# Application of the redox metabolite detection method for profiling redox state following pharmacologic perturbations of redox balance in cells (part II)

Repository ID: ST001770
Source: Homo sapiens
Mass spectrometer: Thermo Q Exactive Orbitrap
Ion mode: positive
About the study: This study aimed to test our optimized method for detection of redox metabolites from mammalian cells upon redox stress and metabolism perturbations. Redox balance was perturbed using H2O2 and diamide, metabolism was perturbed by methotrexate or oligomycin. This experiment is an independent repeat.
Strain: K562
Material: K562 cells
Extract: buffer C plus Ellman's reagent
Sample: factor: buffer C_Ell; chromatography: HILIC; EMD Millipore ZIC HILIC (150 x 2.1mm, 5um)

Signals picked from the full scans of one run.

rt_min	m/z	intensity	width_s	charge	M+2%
4.27	90.108	9.0e4	13	-	-
4.27	161.096	8.5e4	13	-	-
4.31	186.076	3.1e5	11	-	-
4.31	163.132	1.6e5	11	-	-
4.34	137.059	3.6e5	13	-	-
4.34	298.113	1.9e5	8	-	-
4.38	146.117	1.8e5	15	-	-
4.38	351.010	1.3e5	8	-	-
4.45	281.098	6.2e5	15	-	-
4.45	168.011	3.2e5	30	-	-
4.45	91.771	1.5e5	8	-	-
4.48	90.055	4.1e5	19	-	-
4.48	144.982	2.2e5	11	-	-
4.48	90.547	1.9e5	25	-	-
4.48	328.138	1.6e5	8	-	-
4.52	380.963	7.6e5	38	-	-
4.52	166.072	1.9e5	13	-	-
4.52	228.232	1.5e5	11	-	-
4.59	813.971	4.2e5	25	-	-
4.59	115.063	3.7e5	13	-	-
4.59	277.199	1.4e5	15	-	-
4.62	414.058	7.6e5	8	-	-
4.62	89.995	3.2e5	36	-	-
4.62	103.751	1.5e5	25	-	-
4.66	379.971	1.1e6	40	-	-
4.66	103.500	7.7e5	42	-	-
4.66	89.997	4.1e5	34	-	-
4.66	350.985	4.0e5	23	-	-
4.66	364.988	3.9e5	28	-	-
4.66	220.030	2.8e5	13	-	-
4.66	98.023	2.7e5	19	-	-
4.66	73.616	1.4e5	11	-	-
4.69	511.138	9.1e5	21	1	-
4.69	227.084	8.9e5	13	-	-
4.69	221.115	8.3e5	15	-	-
4.69	90.055	7.2e5	8	-	-
4.69	116.034	1.8e5	17	-	-
4.73	180.076	6.5e5	11	-	-
4.73	138.066	4.7e5	8	-	-
4.73	91.053	2.2e5	15	-	-
4.77	166.093	1.0e6	11	-	-
4.77	394.015	1.0e6	13	-	-
4.77	158.117	8.6e5	17	-	-
4.77	229.154	8.6e5	17	-	-
4.77	166.092	7.5e5	11	-	-
4.77	120.084	7.0e5	11	-	-
4.77	426.204	6.8e5	13	-	-
4.77	215.138	6.7e5	17	-	-
4.77	114.037	4.8e5	13	-	-
4.77	319.019	4.8e5	25	-	-
4.77	128.053	3.7e5	8	-	-
4.77	166.076	3.6e5	13	-	-
4.77	125.071	2.8e5	15	-	-
4.77	222.079	2.6e5	6	-	-
4.77	88.278	2.4e5	11	-	-
4.77	171.103	2.4e5	13	-	-
4.80	175.110	1.0e6	13	-	-
4.80	91.054	7.0e5	13	-	-
4.80	118.065	6.7e5	13	-	-
4.80	289.055	6.3e5	13	-	-
4.80	167.083	5.6e5	15	-	-
4.80	107.049	5.6e5	11	-	-
4.80	128.101	5.0e5	13	-	-
4.80	111.081	3.9e5	11	-	-
4.80	121.078	3.7e5	15	-	-
4.80	77.038	3.1e5	11	-	-
4.80	174.058	2.8e5	8	-	-
4.80	336.109	2.7e5	15	-	-
4.80	375.098	2.5e5	13	-	-
4.80	190.086	2.4e5	11	-	-
4.80	80.024	2.1e5	11	-	-
4.80	125.097	2.1e5	8	-	-
4.80	170.081	1.7e5	11	-	-
4.80	79.054	1.6e5	6	-	-
4.84	166.142	2.3e5	13	-	-
4.84	291.126	1.8e5	56	-	-
4.84	120.116	1.6e5	8	-	-
4.84	143.154	1.6e5	32	-	-
4.84	158.090	1.4e5	8	-	-
4.84	308.117	1.2e5	8	-	-
4.84	246.169	1.2e5	17	-	-
4.84	84.507	1.1e5	45	-	-
4.87	88.076	4.8e5	17	-	-
4.87	703.573	4.4e5	45	-	-
4.87	120.077	4.2e5	6	-	-
4.87	200.091	3.7e5	26	-	-
4.87	706.536	3.4e5	45	-	-
4.87	143.081	2.3e5	11	-	-
4.87	132.065	2.3e5	30	-	-
4.87	814.630	2.1e5	47	-	-
4.87	440.267	1.9e5	28	-	-
4.87	189.123	1.9e5	23	-	-
4.87	245.992	1.9e5	8	-	-
4.87	774.597	1.7e5	11	-	-
4.87	178.122	1.0e5	47	-	-
4.87	459.974	9.4e4	21	-	-
4.91	86.060	8.8e5	13	-	-
4.91	732.552	8.4e5	75	-	-
4.91	734.567	4.8e5	75	-	-
4.91	789.617	4.5e5	47	-	-
